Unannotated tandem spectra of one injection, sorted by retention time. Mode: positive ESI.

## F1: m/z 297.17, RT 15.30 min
m/z,rel_int
209.1335,0.04
223.0850,0.05
233.1964,0.04
237.1214,0.09
239.1654,0.06
241.1403,0.04
251.0845,0.13
252.0289,0.04
253.1930,0.04
255.1128,0.05
260.9992,0.15
269.0814,0.07
279.1430,1.00
280.0381,0.07

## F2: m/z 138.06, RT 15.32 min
m/z,rel_int
54.9529,0.05
68.9884,0.15
81.8747,0.04
94.0328,0.16
94.9147,0.21
95.9537,1.00
110.0656,0.63
119.9839,0.42
121.1566,0.31

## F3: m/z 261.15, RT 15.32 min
m/z,rel_int
146.9367,0.15
173.1360,0.03
177.0738,0.05
187.0772,0.08
191.1606,0.05
201.0573,0.18
205.0530,0.08
215.1334,0.24
217.0822,0.07
219.0206,0.14
225.1625,0.07
233.1192,0.12
243.0060,1.00
243.9131,0.04

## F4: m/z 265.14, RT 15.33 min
m/z,rel_int
177.0730,0.08
187.0519,0.06
191.0487,0.06
201.1455,0.07
205.1375,0.09
209.1189,0.05
219.1065,0.26
221.0899,0.04
223.0754,0.08
229.1595,0.15
233.1092,0.06
237.1318,0.13
247.1194,1.00
248.1440,0.05

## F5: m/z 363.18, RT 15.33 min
m/z,rel_int
281.1537,0.04
299.1181,0.05
301.0721,0.04
303.1457,0.08
309.1705,0.04
317.1781,0.17
318.0128,0.04
319.1203,0.05
326.2730,0.13
327.1410,0.20
331.2518,0.03
344.1992,0.57
345.1266,1.00
346.1885,0.07

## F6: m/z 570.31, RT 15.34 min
m/z,rel_int
173.0039,0.13
187.0601,0.43
393.2971,0.13
425.1092,0.39
447.1581,0.22
517.1968,0.13
525.1380,0.19
526.2313,0.12
527.3103,0.09
534.2126,0.24
535.1339,0.45
551.2211,0.21
552.1948,1.00
553.0569,0.58

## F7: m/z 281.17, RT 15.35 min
m/z,rel_int
207.0858,0.04
221.0594,0.07
222.9541,0.04
231.1382,0.04
235.0676,0.17
237.1388,0.05
239.1381,0.04
245.1768,0.12
249.0327,0.03
253.1292,0.06
263.1208,1.00
264.0227,0.03

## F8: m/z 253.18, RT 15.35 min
m/z,rel_int
175.1248,0.03
193.0744,0.08
195.0254,0.03
197.1156,0.08
203.1753,0.03
207.1378,0.17
209.0967,0.04
211.0049,0.06
217.0543,0.06
224.9381,0.08
235.0441,1.00
236.1550,0.03

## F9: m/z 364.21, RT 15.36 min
m/z,rel_int
168.1015,0.32
179.0051,0.66
283.0467,0.07
300.2180,0.07
301.0259,0.07
318.1967,0.21
319.1209,0.22
327.2967,0.08
328.1526,0.11
328.9711,0.17
336.1590,0.08
345.1466,0.36
346.1446,1.00
347.0402,0.47

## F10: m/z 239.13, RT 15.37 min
m/z,rel_int
163.0099,0.50
164.9900,0.04
174.9433,0.04
177.0416,0.05
179.0053,0.13
180.0523,0.06
181.1564,0.06
182.9729,0.06
193.0619,0.11
195.0574,0.05
197.0290,0.06
203.0273,0.09
211.2020,0.09
221.0374,1.00

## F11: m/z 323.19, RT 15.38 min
m/z,rel_int
235.1329,0.06
245.0951,0.08
259.1419,0.05
261.1641,0.04
263.0674,0.23
267.1798,0.05
277.0455,0.26
278.1256,0.04
281.0984,0.06
287.0952,0.21
291.1869,0.06
295.1317,0.14
305.0910,1.00
306.2395,0.06

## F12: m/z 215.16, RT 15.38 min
m/z,rel_int
132.9877,0.03
137.1115,0.05
155.0755,0.04
159.1508,0.06
161.0230,0.16
168.9781,0.88
171.1580,0.05
173.1310,0.03
179.0357,1.00
186.9536,0.11
197.0506,0.83

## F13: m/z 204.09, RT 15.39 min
m/z,rel_int
125.9593,0.62
138.0399,0.08
144.0582,0.06
162.1392,0.05
167.9121,0.38
176.1773,0.08
185.9914,1.00

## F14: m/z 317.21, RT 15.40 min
m/z,rel_int
229.0734,0.04
253.1170,0.03
255.1476,0.05
257.2373,0.06
271.1203,0.14
273.0563,0.12
281.1377,0.18
289.0758,0.16
299.0126,1.00
300.0240,0.05

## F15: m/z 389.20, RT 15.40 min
m/z,rel_int
231.1153,0.04
307.1059,0.03
311.1873,0.04
325.1456,0.06
327.2352,0.07
329.1658,0.07
343.1183,0.23
344.2917,0.04
345.1831,0.09
347.1431,0.04
353.1058,0.16
370.2506,0.04
371.1461,1.00
372.0189,0.04

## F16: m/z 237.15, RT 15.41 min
m/z,rel_int
153.0879,0.05
162.9433,0.06
165.0693,0.03
176.9848,0.13
178.9621,0.05
179.9586,0.06
191.0454,0.17
193.0755,0.03
195.1956,0.04
201.1795,0.04
209.1306,0.07
219.0773,1.00

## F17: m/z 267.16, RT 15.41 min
m/z,rel_int
193.0112,0.05
207.0943,0.04
221.0694,0.10
225.0765,0.05
231.1389,0.11
239.1342,0.05
249.0498,1.00
250.0456,0.04

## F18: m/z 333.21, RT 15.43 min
m/z,rel_int
245.0318,0.03
259.0859,0.04
269.2153,0.07
271.1348,0.04
273.1777,0.05
287.0723,0.20
291.1218,0.05
297.0328,0.19
305.0538,0.05
315.0777,1.00

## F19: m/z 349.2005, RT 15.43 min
m/z,rel_int
271.0227,0.03
284.9673,0.05
287.1248,0.03
289.1196,0.07
291.2254,0.03
303.1916,0.14
313.1502,0.14
317.0831,0.03
321.1265,0.03
330.2669,0.04
331.1214,1.00
332.1457,0.09

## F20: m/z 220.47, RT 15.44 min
m/z,rel_int
160.0388,0.05
161.1237,0.11
165.0492,0.07
174.1850,0.06
175.0527,0.11
176.1499,0.06
177.1306,0.11
178.0290,0.13
179.0272,0.20
192.1513,0.14
193.1961,0.11
202.0191,0.56
203.0284,1.00
204.2013,0.16

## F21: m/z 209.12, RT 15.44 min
m/z,rel_int
108.9733,0.05
120.9511,0.05
134.9754,0.06
139.0181,0.03
149.0914,0.19
151.1007,0.12
153.0137,0.05
163.0524,0.23
167.1130,0.17
173.0821,0.07
180.9735,0.15
188.1474,0.04
190.9959,1.00
192.0206,0.05

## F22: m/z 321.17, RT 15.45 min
m/z,rel_int
227.1116,0.03
243.0530,0.05
247.1998,0.06
257.1282,0.07
259.2361,0.04
261.1952,0.09
275.1325,0.23
277.0974,0.06
285.1336,0.19
293.1572,0.05
303.0813,1.00
303.9669,0.05

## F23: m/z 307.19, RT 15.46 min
m/z,rel_int
205.0995,0.04
229.1702,0.04
231.0739,0.10
233.0556,0.07
243.0540,0.05
245.1766,0.04
247.0683,0.07
249.0724,0.16
251.1459,0.06
261.0910,0.19
271.1034,0.14
279.0432,0.05
288.1278,0.04
289.0442,1.00

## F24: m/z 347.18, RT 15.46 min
m/z,rel_int
174.1409,0.03
267.0742,0.03
272.9998,0.05
283.2775,0.03
287.1424,0.07
301.1034,0.19
303.2622,0.04
305.3716,0.03
311.0594,0.13
319.1825,0.06
328.1841,0.03
329.1590,1.00
330.2466,0.04

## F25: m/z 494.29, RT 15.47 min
m/z,rel_int
328.2694,0.03
359.0846,0.04
366.2193,0.04
431.1624,1.00
432.1353,0.04
448.1380,0.06
449.0199,0.09
450.0677,0.11
450.8182,0.04
457.9971,0.07
459.1112,0.23
467.1879,0.04
476.0995,0.78
477.0086,0.49

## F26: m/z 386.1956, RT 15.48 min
m/z,rel_int
308.3161,0.03
323.1095,1.00
326.3390,0.04
340.0514,0.09
341.0609,0.08
342.1096,0.09
350.2084,0.05
351.1917,0.06
358.2278,0.06
368.2103,0.56
368.9997,0.18

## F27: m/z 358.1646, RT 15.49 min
m/z,rel_int
278.0045,0.04
295.0888,0.07
297.1161,0.03
298.0912,0.03
312.0746,0.06
313.0667,0.07
323.0396,1.00
330.1580,0.03
339.1258,0.14
340.0452,0.46
341.0518,0.20

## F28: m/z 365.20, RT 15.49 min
m/z,rel_int
301.0813,0.05
303.1044,0.04
305.1547,0.03
319.2019,0.13
320.1483,0.03
321.0972,0.03
329.1666,0.12
336.9819,0.03
346.9778,1.00
348.0650,0.09

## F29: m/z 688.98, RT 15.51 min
m/z,rel_int
557.8259,0.14
561.3638,0.26
617.1876,0.10
635.0923,0.22
641.9722,0.09
644.0715,0.19
645.0879,0.20
652.0262,0.11
652.8622,0.16
653.3748,0.12
654.9302,0.12
661.4680,0.09
670.0577,0.82
671.1349,1.00

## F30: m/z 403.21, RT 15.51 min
m/z,rel_int
331.2294,0.07
338.9302,0.04
343.0569,0.05
349.2354,0.04
357.1976,0.20
358.0363,0.04
359.1378,0.10
367.1408,0.14
375.0499,0.09
385.0955,1.00

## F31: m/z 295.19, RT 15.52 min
m/z,rel_int
208.9973,0.04
231.1345,0.06
233.1581,0.04
235.0472,0.17
239.0457,0.03
249.0660,0.26
250.0853,0.06
250.9082,0.05
253.2021,0.06
259.0645,0.11
263.1185,0.05
267.2105,0.07
277.0998,1.00
278.1638,0.08

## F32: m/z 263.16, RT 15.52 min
m/z,rel_int
165.0732,0.03
175.0981,0.03
189.0884,0.06
198.9810,0.04
203.0850,0.09
207.1194,0.05
217.0964,0.18
219.2341,0.04
221.0965,0.09
227.0415,0.09
235.0318,0.09
245.0894,1.00
246.1509,0.05

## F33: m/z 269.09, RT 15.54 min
m/z,rel_int
123.0634,0.05
149.0052,0.27
163.0884,0.05
175.1075,0.11
187.0972,0.09
201.2074,0.04
205.0490,0.35
209.0851,0.08
215.0323,0.19
223.1107,0.11
227.0843,0.06
233.0877,0.95
241.0636,0.10
251.0102,1.00

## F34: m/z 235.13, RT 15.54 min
m/z,rel_int
161.0173,0.06
175.0208,0.12
177.0350,1.00
179.0529,0.12
189.0626,0.22
191.1733,0.04
193.0763,0.09
199.0589,0.07
207.1542,0.08
217.0820,0.69

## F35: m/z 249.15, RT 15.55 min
m/z,rel_int
147.1064,0.04
165.1381,0.04
175.0165,0.06
185.1927,0.05
187.1118,0.05
189.0687,0.12
191.1018,0.05
193.0559,0.16
203.0798,0.35
207.0001,0.13
213.0196,0.07
220.9629,0.11
231.0012,1.00
232.1065,0.05

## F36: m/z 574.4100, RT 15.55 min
m/z,rel_int
249.1425,0.09
296.1194,0.05
301.2674,0.05
347.2393,0.06
415.2642,0.07
493.2622,0.06
510.1966,0.06
511.4198,0.06
529.1036,0.12
538.2048,0.11
539.0016,0.20
556.0227,1.00
556.5230,0.35
557.2401,0.83

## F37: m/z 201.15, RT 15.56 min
m/z,rel_int
144.9870,0.05
151.0245,0.04
155.0497,0.04
157.0666,0.07
159.0073,0.10
159.8786,0.03
172.9879,0.11
183.0507,1.00

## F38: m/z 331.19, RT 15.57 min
m/z,rel_int
215.1281,0.03
253.1081,0.03
257.1976,0.05
267.1453,0.07
271.0883,0.06
275.0519,0.04
285.0592,0.16
286.1176,0.05
295.0698,0.14
303.2078,0.04
313.0851,1.00

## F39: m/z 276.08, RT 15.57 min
m/z,rel_int
187.0504,0.05
204.0779,0.05
213.2042,0.07
216.1201,0.08
219.1028,0.05
230.1882,0.23
231.0260,0.06
232.2394,0.08
234.1973,0.15
247.1922,0.10
248.1586,0.09
257.1683,0.25
258.1337,1.00
259.1326,0.20

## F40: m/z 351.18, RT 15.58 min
m/z,rel_int
287.0944,0.08
289.1874,0.05
291.1880,0.05
297.2333,0.05
305.0590,0.13
306.1607,0.08
307.1226,0.04
315.0412,0.24
323.1717,0.07
332.1922,0.07
333.0978,1.00
333.9614,0.07

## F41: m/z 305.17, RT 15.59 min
m/z,rel_int
227.1919,0.03
230.9479,0.04
241.1227,0.05
243.0866,0.04
245.0601,0.05
247.0113,0.04
259.0892,0.11
261.2829,0.06
263.0865,0.06
269.0332,0.10
277.0244,0.05
287.0735,1.00

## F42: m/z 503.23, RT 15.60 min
m/z,rel_int
375.0880,0.05
421.3723,0.03
439.1767,0.06
440.0919,0.03
457.1120,0.10
458.2041,0.04
459.3541,0.10
467.1239,0.25
485.1526,1.00
486.2121,0.08

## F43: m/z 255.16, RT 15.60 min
m/z,rel_int
108.8431,0.04
159.0381,0.05
180.9370,0.04
191.1915,0.05
194.9917,0.11
199.1620,0.03
209.1911,0.17
213.1201,0.08
219.0618,0.20
223.2582,0.06
227.0144,0.09
236.0971,0.04
237.0676,1.00
238.0712,0.05

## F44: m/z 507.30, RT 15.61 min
m/z,rel_int
443.0913,0.04
453.2610,0.04
461.1411,0.11
462.1888,0.03
463.1451,0.06
471.1299,0.23
489.1877,1.00
490.1037,0.14

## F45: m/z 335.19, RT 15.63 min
m/z,rel_int
207.9921,0.03
271.0982,0.07
273.1362,0.04
275.1905,0.06
281.0804,0.07
289.0709,0.13
293.1004,0.05
299.0861,0.16
307.1290,0.03
317.1541,1.00

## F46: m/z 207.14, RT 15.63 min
m/z,rel_int
109.1357,0.05
123.0163,0.05
137.0447,0.05
147.0010,0.21
148.9631,0.14
150.9851,0.13
160.9525,0.10
163.0117,0.08
165.0061,0.24
171.0390,0.06
179.0180,0.21
189.0415,1.00
189.9314,0.09
191.9397,0.08

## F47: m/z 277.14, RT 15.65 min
m/z,rel_int
163.1004,0.06
203.2055,0.06
215.0629,0.05
217.1226,0.14
219.0735,0.16
221.1072,0.06
231.0867,0.32
232.0565,0.12
233.1160,0.10
235.0934,0.17
241.0778,0.16
249.0734,0.11
259.0726,1.00
260.0275,0.07

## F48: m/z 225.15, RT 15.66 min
m/z,rel_int
119.0920,0.03
123.0351,0.04
147.0493,0.03
148.9612,0.03
150.9425,0.03
155.0367,0.04
165.0428,0.08
179.0252,0.10
181.2112,0.06
183.1069,0.11
189.1342,0.11
197.0374,0.13
207.0353,1.00
210.1223,0.03

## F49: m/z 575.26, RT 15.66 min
m/z,rel_int
345.0634,0.06
447.4128,0.11
494.2509,0.05
521.3505,0.08
528.5519,0.04
529.2669,0.07
529.9581,0.06
531.1047,0.16
538.9146,0.28
543.1104,0.04
544.8240,0.05
556.0559,0.15
557.0931,1.00
558.0117,0.13

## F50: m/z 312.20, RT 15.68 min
m/z,rel_int
196.1118,0.03
231.2227,0.03
237.9178,0.04
252.9121,0.04
254.1804,0.05
266.0494,0.09
267.0168,0.38
268.1322,0.08
268.9740,0.09
276.0040,0.12
280.1493,0.08
284.1073,0.06
294.0865,1.00
295.0807,0.40

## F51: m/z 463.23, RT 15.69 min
m/z,rel_int
317.1492,0.04
381.1988,0.04
399.2153,0.09
400.1813,0.04
401.2070,0.05
408.9862,0.05
417.1705,0.19
418.1523,0.04
419.1990,0.06
426.3344,0.05
427.1352,0.24
444.2709,0.21
445.0712,1.00
446.2167,0.08

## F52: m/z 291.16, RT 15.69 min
m/z,rel_int
217.0993,0.04
229.0508,0.04
231.0272,0.08
233.0219,0.05
245.0436,0.19
246.2424,0.05
247.1138,0.05
249.1166,0.04
254.9881,0.10
259.0732,0.04
273.0825,1.00
274.0812,0.04

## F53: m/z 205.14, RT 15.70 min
m/z,rel_int
86.8873,1.00
145.0053,0.11
148.9381,0.05
159.0244,0.04
161.0420,0.10
163.0489,0.19
169.0511,0.06
177.0373,0.11
187.0952,0.34

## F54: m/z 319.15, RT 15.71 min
m/z,rel_int
199.1114,0.04
213.0529,0.06
221.1332,0.04
237.1393,0.06
241.2159,0.04
246.9699,0.03
255.0674,0.17
259.0672,0.07
265.0865,0.05
273.0039,0.18
275.1113,0.04
283.0493,0.24
301.0974,1.00
319.1504,0.05

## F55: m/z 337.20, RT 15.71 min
m/z,rel_int
189.1005,0.05
207.0782,0.04
209.2035,0.05
235.1765,0.26
249.0592,0.04
273.0576,0.08
277.0663,0.06
291.1190,0.12
292.1172,0.05
293.1761,0.05
301.1679,0.18
305.0531,0.08
319.1023,1.00
320.0485,0.08

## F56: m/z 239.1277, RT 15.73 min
m/z,rel_int
163.0332,1.00
179.0523,0.48
180.9278,0.05
197.0137,0.04
220.9756,0.28

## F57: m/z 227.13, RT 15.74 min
m/z,rel_int
153.0863,0.05
166.9306,0.11
168.1354,0.04
169.0660,0.03
171.1689,0.04
181.1713,0.09
182.9357,0.04
184.9711,0.17
191.0984,0.05
194.9409,0.04
199.1192,0.06
208.9714,1.00
209.8892,0.04

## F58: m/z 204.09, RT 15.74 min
m/z,rel_int
125.9479,0.59
137.9679,0.13
144.0752,0.07
161.0198,0.03
161.9501,0.05
167.9290,0.38
175.9949,0.10
185.9935,1.00
187.1213,0.04

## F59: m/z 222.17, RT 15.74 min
m/z,rel_int
87.8893,0.06
116.1213,0.06
130.1055,0.04
137.0973,0.05
147.9571,0.60
162.0402,0.14
163.0203,0.06
164.1100,0.05
176.1712,0.18
178.2230,0.14
180.0133,0.25
194.0350,0.13
204.0608,1.00
205.1636,0.72

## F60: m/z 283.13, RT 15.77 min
m/z,rel_int
211.0548,0.03
223.0856,0.10
237.0359,0.27
240.9774,0.03
247.1189,0.08
255.0914,0.78
265.0420,1.00
266.0861,0.03

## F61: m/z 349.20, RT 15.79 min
m/z,rel_int
243.0279,0.03
257.1491,0.03
271.1806,0.04
275.1478,0.04
285.2574,0.06
287.1981,0.04
289.0640,0.07
303.1201,0.15
305.1495,0.06
313.2268,0.19
317.1827,0.03
321.0361,0.05
331.1379,1.00
332.0249,0.03

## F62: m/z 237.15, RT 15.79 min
m/z,rel_int
163.0984,0.06
173.1730,0.05
177.1309,0.11
179.1262,0.03
181.0484,0.06
191.1176,0.17
195.1617,0.10
201.0825,0.06
209.0976,0.11
219.1071,1.00

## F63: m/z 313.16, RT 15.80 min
m/z,rel_int
184.9732,0.25
239.1672,0.06
249.1911,0.08
251.0687,0.06
253.0583,0.12
254.1071,0.07
267.0894,0.22
268.1867,0.09
269.1391,0.07
271.2024,0.25
277.0242,0.17
285.0964,0.17
295.0817,1.00
296.0856,0.07

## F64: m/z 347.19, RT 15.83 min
m/z,rel_int
283.0935,0.08
285.3546,0.03
287.0962,0.06
289.1275,0.04
301.1271,0.17
303.1857,0.05
311.0209,0.15
315.1396,0.03
317.1637,0.04
319.1542,0.04
328.0693,0.04
329.0410,1.00
330.0919,0.07

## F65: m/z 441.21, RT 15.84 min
m/z,rel_int
204.9749,0.07
223.0444,0.07
241.0603,0.61
295.2224,1.00
296.2145,0.10
313.1881,0.09
369.1060,0.08
377.0560,0.05
395.0872,0.07
396.2296,0.05
405.0806,0.10
422.1692,0.07
423.1537,0.50
424.0247,0.06

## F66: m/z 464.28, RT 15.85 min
m/z,rel_int
201.0515,0.10
273.0440,0.20
401.1556,1.00
418.9957,0.17
428.1381,0.04
428.9554,0.03
445.0931,0.05
446.0968,0.28
447.0891,0.11

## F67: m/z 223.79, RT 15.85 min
m/z,rel_int
152.8918,0.07
163.0387,0.28
164.9820,0.13
177.0296,0.16
178.1670,0.07
178.9741,0.08
181.0357,0.16
182.0738,0.07
183.0542,0.07
191.1344,0.08
195.0602,0.16
196.0935,0.06
205.0638,1.00
206.0641,0.33

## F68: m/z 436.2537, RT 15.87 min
m/z,rel_int
308.2556,0.03
347.2099,0.07
373.1510,0.09
381.8885,0.07
390.0432,0.12
390.9759,0.17
400.2133,0.15
401.1729,0.17
417.1387,0.04
418.1244,0.62
419.0490,1.00

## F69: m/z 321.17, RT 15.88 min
m/z,rel_int
245.1573,0.03
247.0304,0.07
257.0989,0.09
259.0985,0.05
261.0895,0.10
263.1690,0.04
267.1191,0.04
275.0515,0.18
279.0343,0.03
285.0942,0.18
293.1632,0.08
303.0183,1.00
304.1911,0.03

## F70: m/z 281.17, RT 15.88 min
m/z,rel_int
175.0661,0.03
203.1397,0.05
205.1209,0.03
217.0699,0.06
220.9985,0.06
225.1529,0.06
235.1668,0.13
236.9773,0.05
239.0354,0.06
245.1153,0.17
253.0507,0.15
263.0302,1.00
263.9580,0.03

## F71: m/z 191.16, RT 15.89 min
m/z,rel_int
88.9314,0.19
106.9111,1.00
129.0090,0.03
131.0580,0.05
135.0513,0.03
145.1083,0.09
147.1745,0.05
149.0542,0.14
149.9167,0.23
163.0528,0.11
173.0496,0.69

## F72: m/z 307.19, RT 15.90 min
m/z,rel_int
179.1265,0.03
191.1461,0.05
209.1020,0.03
233.0839,0.05
243.0881,0.07
247.2306,0.07
249.1469,0.03
251.0231,0.12
261.1870,0.11
265.1226,0.04
271.1181,0.12
275.0603,0.07
289.0775,1.00
290.0205,0.05

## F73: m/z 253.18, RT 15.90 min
m/z,rel_int
162.9981,0.06
175.1208,0.04
193.1615,0.05
207.0885,0.08
211.0100,0.04
217.1368,0.12
235.0866,1.00
236.0887,0.04

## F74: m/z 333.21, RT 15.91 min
m/z,rel_int
237.0650,0.03
269.1180,0.04
271.0303,0.05
273.0159,0.08
287.1645,0.14
289.1725,0.04
297.0914,0.24
305.1799,0.11
315.1338,1.00

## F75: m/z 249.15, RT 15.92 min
m/z,rel_int
161.0817,0.05
175.0683,0.05
185.1334,0.07
187.1098,0.06
189.1941,0.09
191.0651,0.04
192.9904,0.06
203.1518,0.19
205.1388,0.04
207.0438,0.04
212.9949,0.05
221.1081,0.07
230.9732,1.00
232.0890,0.05

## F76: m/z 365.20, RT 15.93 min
m/z,rel_int
219.0121,0.07
237.1456,0.03
301.3494,0.05
311.1475,0.04
319.0386,0.17
320.1390,0.04
321.2715,0.05
329.0101,0.19
346.0775,0.06
347.0589,1.00
347.8025,0.10

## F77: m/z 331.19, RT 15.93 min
m/z,rel_int
239.1127,0.04
249.1834,0.04
253.0457,0.04
259.1245,0.03
267.1029,0.03
268.1534,0.05
271.1962,0.09
285.0342,0.12
287.0324,0.06
295.2230,0.13
299.0346,0.04
303.0847,0.07
313.0973,1.00
314.1203,0.03

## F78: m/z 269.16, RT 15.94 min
m/z,rel_int
123.0054,0.07
178.9704,0.05
187.1017,0.03
189.1491,0.03
199.1895,0.03
201.1017,0.09
209.1223,0.07
211.0411,0.03
223.0749,0.14
227.0126,0.06
233.1382,0.14
241.1701,0.04
251.0623,1.00
252.0099,0.04

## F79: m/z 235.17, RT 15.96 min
m/z,rel_int
124.9904,0.06
147.0641,0.13
149.0911,0.18
161.1303,0.05
165.1438,0.05
175.0689,0.18
177.0256,0.09
179.0458,0.30
189.0196,0.26
191.1117,0.06
193.0614,0.21
199.0301,0.12
207.0418,0.16
217.0902,1.00

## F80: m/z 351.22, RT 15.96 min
m/z,rel_int
223.0756,0.03
251.0777,0.04
271.1733,0.05
287.2191,0.08
289.3042,0.03
291.1408,0.08
305.1221,0.14
315.0825,0.23
333.0798,1.00
334.1708,0.05

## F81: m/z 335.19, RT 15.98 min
m/z,rel_int
135.1092,0.05
239.1656,0.04
247.2736,0.04
261.0771,0.03
271.1624,0.06
273.1667,0.05
275.2350,0.05
281.1127,0.08
289.0985,0.13
291.1608,0.05
299.1636,0.27
307.0764,0.06
316.2343,0.03
317.0397,1.00

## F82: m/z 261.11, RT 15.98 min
m/z,rel_int
173.0514,0.05
187.0141,0.05
191.1907,0.06
199.1325,0.05
201.1364,0.18
203.1852,0.11
205.0866,0.06
215.0952,0.22
217.1654,0.07
219.1157,0.20
225.0498,0.09
233.1525,0.10
243.0898,1.00
246.0802,0.04

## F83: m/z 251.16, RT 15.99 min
m/z,rel_int
123.0542,0.07
163.0358,0.04
173.2082,0.04
177.1434,0.04
189.1933,0.05
191.0036,0.09
193.1231,0.05
201.2577,0.05
205.0613,0.18
209.0650,0.09
215.0899,0.09
223.1543,0.07
233.1268,1.00
234.0326,0.04

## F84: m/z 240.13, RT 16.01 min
m/z,rel_int
163.0254,0.32
164.0708,1.00
179.9700,0.05
194.2035,0.06
195.1739,0.04
195.9355,0.03
212.0193,0.06
222.0746,0.31
222.9286,0.09
240.1271,0.15

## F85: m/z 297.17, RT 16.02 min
m/z,rel_int
209.0018,0.04
223.1790,0.06
233.1956,0.05
234.9807,0.10
237.1076,0.12
239.0251,0.04
251.1023,0.19
253.1031,0.09
255.1822,0.06
261.0057,0.20
264.9634,0.06
269.1085,0.10
279.0502,1.00
280.0421,0.10

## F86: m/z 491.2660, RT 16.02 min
m/z,rel_int
363.2780,0.04
377.3492,0.04
413.1154,0.03
427.1708,0.10
429.3559,0.06
431.1371,0.03
445.1281,0.07
446.1739,0.05
455.2037,0.20
473.1425,1.00
474.0779,0.12

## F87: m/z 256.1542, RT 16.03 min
m/z,rel_int
114.0371,0.04
181.0697,0.08
196.0349,0.08
197.1894,0.08
198.0503,0.05
210.1008,0.14
211.0609,0.07
212.2088,0.04
214.1758,0.11
220.1588,0.07
224.0954,0.14
228.1896,0.13
238.1159,1.00
239.0683,0.36

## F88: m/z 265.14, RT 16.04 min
m/z,rel_int
137.0098,0.03
177.0742,0.04
181.0536,0.10
191.0548,0.05
201.1550,0.06
205.1084,0.14
207.0661,0.04
219.0748,0.21
221.1956,0.05
222.2180,0.03
229.1500,0.08
237.1300,0.07
247.0553,1.00

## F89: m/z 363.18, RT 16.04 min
m/z,rel_int
235.1316,0.03
283.1392,0.03
289.2540,0.06
299.1518,0.07
301.1632,0.04
302.9982,0.05
317.0922,0.18
318.0368,0.04
319.1767,0.04
327.0085,0.14
331.2405,0.04
344.2027,0.06
345.0822,1.00

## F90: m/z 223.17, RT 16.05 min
m/z,rel_int
134.9992,0.06
139.0726,0.04
153.1015,0.03
163.1929,0.23
164.9578,0.04
177.0471,0.16
181.0260,0.07
195.0371,0.06
205.0412,1.00

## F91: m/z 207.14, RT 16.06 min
m/z,rel_int
94.9707,0.07
110.9750,0.10
122.9754,0.09
136.9901,0.06
147.0241,0.21
149.0556,0.14
150.9672,0.48
161.0721,0.15
163.0689,0.07
164.9966,0.38
171.0301,0.08
179.1130,0.16
189.0484,1.00
190.0752,0.06

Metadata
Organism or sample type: Spheciospongia vesparium
Acquired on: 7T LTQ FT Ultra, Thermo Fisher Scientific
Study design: Dissolved organic matter in reef seawater was profiled to test how sponge metabolism changes its composition. Seawater entering (inhalant) and exiting (exhalent) two Caribbean sponge species was compared with off reef seawater.
This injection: treatment: exhalent seawater; setting: near-shore hard bottom reef; material: seawater dissolved organic matter extract; method: reverse phase LC, positive ESI, FT-ICR
Study: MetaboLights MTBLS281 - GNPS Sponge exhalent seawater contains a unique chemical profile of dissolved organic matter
